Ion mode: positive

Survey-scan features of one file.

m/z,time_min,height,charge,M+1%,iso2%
672.647,17.63,3.5e1,-,-,-
629.571,17.63,3.4e1,-,-,-
462.854,17.63,1.6e1,-,-,-
491.443,17.63,1.2e1,-,-,-
632.617,17.64,5.7e1,-,-,-
706.695,17.64,4.4e1,-,-,-
690.674,17.64,4.1e1,-,-,-
698.644,17.64,3.1e1,-,-,-
565.553,17.64,3.1e1,-,-,-
546.509,17.64,2.3e1,-,-,-
653.694,17.64,2.2e1,-,-,-
535.514,17.64,2.2e1,-,-,-
605.916,17.64,2.2e1,-,-,-
531.416,17.64,2.0e1,-,-,-
606.602,17.65,5.9e1,-,-,-
587.537,17.65,3.1e1,-,-,-
129.993,17.65,3.0e1,-,-,-
413.280,17.65,2.8e1,-,-,-
641.564,17.65,2.7e1,-,-,-
547.500,17.65,2.5e1,-,-,-
693.715,17.65,2.2e1,-,-,-
762.754,17.65,2.1e1,-,-,-
877.826,17.65,1.9e1,-,-,-
803.803,17.65,1.2e1,-,-,-
469.942,17.66,4.1e1,-,-,-
704.700,17.66,3.6e1,-,-,-
700.670,17.66,2.9e1,-,-,-
685.661,17.66,2.6e1,-,-,-
516.460,17.66,1.1e1,-,-,-
564.553,17.67,5.6e1,-,-,-
664.655,17.67,5.1e1,-,-,-
536.522,17.67,4.4e1,-,-,-
631.606,17.67,3.8e1,-,-,-
549.514,17.67,2.8e1,-,-,-
691.679,17.67,2.8e1,-,-,-
748.711,17.67,2.2e1,-,-,-
544.480,17.67,1.4e1,-,-,-
157.091,17.67,9.1e0,-,-,-
644.609,17.67,5.6e1,-,-,-
676.665,17.67,5.5e1,-,-,-
702.873,17.67,4.8e1,-,-,-
469.934,17.67,3.6e1,-,-,-
589.549,17.67,3.3e1,-,-,-
712.701,17.67,2.8e1,-,-,-
666.829,17.67,2.5e1,-,-,-
586.531,17.67,2.4e1,-,-,-
673.904,17.67,2.4e1,-,-,-
1006.758,17.67,1.4e1,-,-,-
503.443,17.67,1.0e1,-,-,-
563.529,17.68,3.8e1,-,-,-
609.462,17.68,3.2e1,-,-,-
570.597,17.68,2.6e1,-,-,-
741.881,17.68,2.2e1,-,-,-
555.493,17.68,1.0e1,-,-,-
670.627,17.69,4.1e1,-,-,-
665.682,17.69,3.5e1,-,-,-
689.676,17.69,2.6e1,-,-,-
553.565,17.69,2.5e1,-,-,-
508.480,17.69,2.3e1,-,-,-
521.485,17.69,2.1e1,-,-,-
359.240,17.69,1.6e1,-,-,-
633.606,17.70,5.2e1,-,-,-
605.591,17.70,5.1e1,-,-,-
658.627,17.70,4.9e1,-,-,-
587.516,17.70,4.3e1,-,-,-
567.550,17.70,3.9e1,-,-,-
616.568,17.70,3.9e1,-,-,-
615.564,17.70,3.5e1,-,-,-
671.637,17.70,2.8e1,-,-,-
902.729,17.70,1.6e1,-,-,-
777.746,17.70,1.3e1,-,-,-
662.661,17.71,5.6e1,-,-,-
581.579,17.71,5.3e1,-,-,-
576.550,17.71,5.2e1,-,-,-
552.547,17.71,5.0e1,-,-,-
582.602,17.71,4.9e1,-,-,-
686.648,17.71,4.4e1,-,-,-
663.657,17.71,4.0e1,-,-,-
613.567,17.71,3.4e1,-,-,-
628.582,17.71,3.4e1,-,-,-
684.637,17.71,3.4e1,-,-,-
697.648,17.71,3.2e1,-,-,-
537.531,17.71,3.1e1,-,-,-
760.721,17.71,2.3e1,-,-,-
711.656,17.71,2.0e1,-,-,-
529.456,17.71,1.7e1,-,-,-
692.680,17.72,4.6e1,-,-,-
601.546,17.72,4.4e1,-,-,-
732.703,17.72,4.1e1,-,-,-
526.542,17.72,3.4e1,-,-,-
656.611,17.72,2.9e1,-,-,-
740.689,17.72,2.2e1,-,-,-
479.443,17.72,1.2e1,-,-,-
550.547,17.72,5.4e1,-,-,-
616.586,17.72,4.2e1,-,-,-
572.517,17.72,2.7e1,-,-,-
229.152,17.72,1.7e1,-,-,-
743.625,17.72,1.4e1,-,-,-
727.680,17.72,1.2e1,-,-,-
603.558,17.73,4.5e1,-,-,-
